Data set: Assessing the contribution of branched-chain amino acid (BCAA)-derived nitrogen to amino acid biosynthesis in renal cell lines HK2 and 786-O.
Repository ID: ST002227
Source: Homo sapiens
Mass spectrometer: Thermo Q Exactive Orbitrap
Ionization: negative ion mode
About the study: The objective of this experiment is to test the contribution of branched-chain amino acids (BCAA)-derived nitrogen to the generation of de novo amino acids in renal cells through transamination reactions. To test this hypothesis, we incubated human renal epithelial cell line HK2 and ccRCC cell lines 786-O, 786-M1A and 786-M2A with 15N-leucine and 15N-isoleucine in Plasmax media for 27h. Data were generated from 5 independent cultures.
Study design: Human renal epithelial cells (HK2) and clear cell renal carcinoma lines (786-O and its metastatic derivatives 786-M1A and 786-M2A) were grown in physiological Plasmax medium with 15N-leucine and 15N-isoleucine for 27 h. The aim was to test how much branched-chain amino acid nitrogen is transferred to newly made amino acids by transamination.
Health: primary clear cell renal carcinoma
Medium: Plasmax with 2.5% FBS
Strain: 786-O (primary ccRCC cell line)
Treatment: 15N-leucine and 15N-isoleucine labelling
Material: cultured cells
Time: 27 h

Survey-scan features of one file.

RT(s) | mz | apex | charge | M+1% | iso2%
645 | 216.830 | 1.2e5 | - | - | -
645 | 143.978 | 1.1e5 | - | - | -
645 | 234.061 | 1.1e5 | - | - | -
645 | 236.077 | 9.7e4 | - | - | -
645 | 329.124 | 9.2e4 | - | - | -
647 | 120.066 | 7.4e5 | - | - | -
647 | 98.967 | 5.1e5 | - | - | -
647 | 178.815 | 4.7e5 | - | - | -
647 | 208.934 | 4.5e5 | - | - | -
647 | 323.021 | 4.4e5 | - | - | -
647 | 236.030 | 4.0e5 | - | - | -
647 | 121.040 | 3.2e5 | - | - | -
647 | 176.817 | 2.7e5 | - | - | -
647 | 223.798 | 2.6e5 | - | - | -
647 | 122.976 | 2.5e5 | - | - | -
647 | 180.813 | 2.5e5 | - | - | -
647 | 231.023 | 2.0e5 | - | - | -
647 | 135.971 | 2.0e5 | - | - | -
647 | 178.072 | 2.0e5 | - | - | -
647 | 556.164 | 1.6e5 | - | - | -
647 | 124.122 | 1.5e5 | - | - | -
647 | 140.986 | 1.5e5 | - | - | -
647 | 225.099 | 1.4e5 | - | - | -
647 | 116.071 | 1.3e5 | - | - | -
647 | 148.061 | 1.2e5 | - | - | -
647 | 180.066 | 1.2e5 | - | - | -
647 | 130.087 | 1.1e5 | - | - | -
647 | 137.035 | 1.0e5 | - | - | -
647 | 167.057 | 8.6e4 | - | - | -
648 | 471.105 | 1.3e5 | - | - | -
648 | 249.018 | 1.1e5 | - | - | -
648 | 273.992 | 8.8e4 | - | - | -
649 | 88.040 | 9.5e5 | - | - | -
649 | 284.044 | 1.9e5 | - | - | -
649 | 132.023 | 1.1e5 | - | - | -
649 | 133.014 | 9.1e4 | - | - | -
649 | 223.134 | 8.9e4 | - | - | -
651 | 121.029 | 8.4e5 | - | - | -
651 | 115.003 | 7.1e5 | - | - | -
651 | 301.065 | 4.1e5 | - | - | -
651 | 219.164 | 1.0e5 | - | - | -
652 | 187.024 | 6.0e5 | 1 | 12 | -
652 | 302.062 | 2.1e5 | - | - | -
652 | 125.024 | 1.0e5 | - | - | -
652 | 323.047 | 9.0e4 | - | - | -
652 | 369.067 | 8.6e4 | - | - | -
653 | 132.025 | 2.9e5 | - | - | -
653 | 275.124 | 1.9e5 | - | - | -
653 | 156.030 | 1.9e5 | - | - | -
653 | 222.007 | 9.0e4 | - | - | -
654 | 165.019 | 9.5e5 | - | - | -
654 | 187.987 | 1.4e5 | - | - | -
654 | 306.992 | 1.3e5 | - | - | -
656 | 154.012 | 1.0e6 | 1 | 6 | -
656 | 115.003 | 9.7e5 | - | - | -
656 | 287.049 | 9.4e5 | 1 | 7 | 6
656 | 103.999 | 6.5e5 | - | - | -
656 | 130.051 | 6.3e5 | 1 | 8 | 27
656 | 114.019 | 5.8e5 | - | - | -
656 | 288.046 | 5.0e5 | - | - | -
656 | 89.037 | 4.8e5 | - | - | -
656 | 305.995 | 4.5e5 | - | - | -
656 | 115.921 | 1.8e5 | - | - | -
656 | 251.002 | 1.5e5 | - | - | -
656 | 166.014 | 1.4e5 | - | - | -
656 | 114.936 | 1.4e5 | - | - | -
656 | 231.955 | 1.1e5 | - | - | -
656 | 131.048 | 9.6e4 | - | - | -
656 | 143.978 | 9.3e4 | - | - | -
656 | 309.031 | 9.0e4 | - | - | -
656 | 122.025 | 9.0e4 | - | - | -
657 | 383.972 | 2.8e5 | - | - | -
657 | 160.061 | 1.9e5 | - | - | -
657 | 329.030 | 1.3e5 | - | - | -
657 | 115.016 | 1.2e5 | - | - | -
657 | 143.482 | 1.1e5 | - | - | -
657 | 224.023 | 1.0e5 | - | - | -
658 | 142.980 | 9.5e5 | - | - | -
658 | 186.040 | 4.1e5 | - | - | -
658 | 177.040 | 3.8e5 | 1 | 5 | -
658 | 155.009 | 2.8e5 | - | - | -
658 | 205.832 | 1.9e5 | - | - | -
658 | 194.004 | 1.6e5 | - | - | -
658 | 196.070 | 1.4e5 | - | - | -
658 | 202.035 | 1.4e5 | - | - | -
658 | 221.066 | 1.1e5 | - | - | -
658 | 331.013 | 9.9e4 | - | - | -
658 | 384.971 | 8.8e4 | - | - | -
659 | 286.969 | 5.0e5 | 1 | 15 | 12
659 | 93.019 | 1.0e5 | - | - | -
661 | 474.146 | 5.6e5 | 1 | 26 | -
661 | 259.976 | 9.4e4 | - | - | -
662 | 154.947 | 9.5e5 | - | - | -
662 | 121.029 | 7.9e5 | - | - | -
662 | 131.035 | 4.7e5 | - | - | -
662 | 264.072 | 1.4e5 | - | - | -
662 | 217.007 | 1.3e5 | - | - | -
662 | 348.053 | 1.1e5 | - | - | -
663 | 235.953 | 6.0e5 | - | - | -
663 | 313.931 | 3.5e5 | - | - | -
663 | 76.970 | 3.4e5 | - | - | -
663 | 159.077 | 1.2e5 | - | - | -
663 | 296.037 | 1.1e5 | - | - | -
665 | 516.204 | 1.1e5 | - | - | -
665 | 273.038 | 9.3e4 | - | - | -
666 | 121.029 | 8.2e5 | - | - | -
666 | 381.271 | 3.3e5 | 1 | 17 | -
666 | 278.000 | 1.1e5 | - | - | -
667 | 102.056 | 9.1e5 | - | - | -
667 | 238.127 | 1.9e5 | - | - | -
668 | 105.936 | 7.5e5 | - | - | -
668 | 84.009 | 6.1e5 | - | - | -
668 | 243.048 | 1.5e5 | - | - | -
670 | 173.957 | 8.5e5 | - | - | -
670 | 174.954 | 5.7e5 | - | - | -
670 | 95.980 | 4.7e5 | - | - | -
670 | 143.035 | 1.7e5 | - | - | -
671 | 377.085 | 1.7e5 | - | - | -
672 | 138.019 | 4.7e5 | - | - | -
672 | 76.970 | 3.0e5 | - | - | -
672 | 154.027 | 2.4e5 | - | - | -
672 | 423.033 | 2.4e5 | - | - | -
672 | 421.035 | 2.3e5 | - | - | -
672 | 198.954 | 1.6e5 | - | - | -
672 | 156.030 | 1.6e5 | - | - | -
672 | 113.024 | 1.2e5 | - | - | -
672 | 154.037 | 1.1e5 | - | - | -
673 | 80.917 | 2.1e5 | - | - | -
673 | 140.919 | 1.3e5 | - | - | -
673 | 143.915 | 1.2e5 | - | - | -
673 | 190.035 | 1.1e5 | - | - | -
675 | 84.009 | 6.2e5 | - | - | -
675 | 172.025 | 1.6e5 | - | - | -
675 | 99.009 | 8.7e4 | - | - | -
676 | 182.058 | 5.7e5 | 1 | 6 | -
676 | 291.083 | 3.2e5 | 1 | 16 | -
676 | 292.891 | 1.0e5 | - | - | -
676 | 332.859 | 8.6e4 | - | - | -
677 | 175.994 | 6.2e5 | 2 | 13 | -
677 | 374.978 | 3.2e5 | - | - | -
677 | 334.125 | 3.1e5 | 1 | 16 | -
677 | 145.014 | 2.6e5 | - | - | -
677 | 254.882 | 2.4e5 | - | - | -
677 | 96.009 | 2.3e5 | - | - | -
677 | 376.975 | 1.9e5 | - | - | -
677 | 177.992 | 1.8e5 | - | - | -
677 | 445.119 | 1.4e5 | - | - | -
677 | 411.089 | 1.3e5 | - | - | -
678 | 244.059 | 8.8e5 | 1 | 7 | -
678 | 176.993 | 3.1e5 | 2 | 27 | -
678 | 173.009 | 2.6e5 | - | - | -
678 | 252.884 | 2.5e5 | - | - | -
678 | 155.947 | 1.8e5 | - | - | -
678 | 175.024 | 1.5e5 | - | - | -
678 | 378.974 | 1.0e5 | - | - | -
680 | 96.977 | 3.3e5 | - | - | -
681 | 253.050 | 1.4e5 | - | - | -
682 | 171.006 | 3.0e5 | - | - | -
683 | 300.049 | 1.0e5 | - | - | -
685 | 103.040 | 2.4e5 | - | - | -
685 | 200.986 | 1.3e5 | - | - | -
686 | 95.980 | 4.6e5 | - | - | -
686 | 76.970 | 3.0e5 | - | - | -
687 | 193.035 | 6.2e5 | 1 | 7 | -
687 | 219.186 | 9.1e4 | - | - | -
688 | 99.009 | 3.3e5 | - | - | -
688 | 98.025 | 3.3e5 | - | - | -
688 | 323.028 | 1.2e5 | - | - | -
688 | 240.143 | 1.1e5 | - | - | -
688 | 227.936 | 9.6e4 | - | - | -
690 | 132.030 | 1.0e6 | - | - | -
690 | 179.047 | 2.1e5 | - | - | -
690 | 154.062 | 2.0e5 | - | - | -
690 | 487.100 | 1.8e5 | - | - | -
690 | 258.038 | 1.2e5 | - | - | -
690 | 166.996 | 1.1e5 | - | - | -
690 | 78.959 | 1.1e5 | - | - | -
691 | 121.029 | 7.8e5 | - | - | -
691 | 107.934 | 4.0e5 | - | - | -
691 | 239.016 | 2.0e5 | - | - | -
691 | 205.119 | 1.9e5 | - | - | -
691 | 239.023 | 1.6e5 | - | - | -
691 | 349.161 | 1.4e5 | - | - | -
691 | 239.077 | 1.3e5 | - | - | -
691 | 141.019 | 1.2e5 | - | - | -
691 | 344.976 | 1.2e5 | - | - | -
691 | 317.000 | 9.8e4 | - | - | -
692 | 168.990 | 5.3e5 | - | - | -
692 | 167.001 | 4.8e5 | - | - | -
692 | 134.047 | 4.4e5 | - | - | -
692 | 201.037 | 3.4e5 | - | - | -
692 | 278.981 | 2.9e5 | - | - | -
692 | 161.009 | 2.6e5 | - | - | -
692 | 241.030 | 1.6e5 | - | - | -
692 | 134.975 | 1.3e5 | - | - | -
692 | 283.029 | 1.2e5 | - | - | -
693 | 242.051 | 9.9e5 | - | - | -
693 | 133.014 | 8.6e5 | - | - | -
693 | 125.900 | 4.8e5 | - | - | -
693 | 258.982 | 4.6e5 | - | - | -
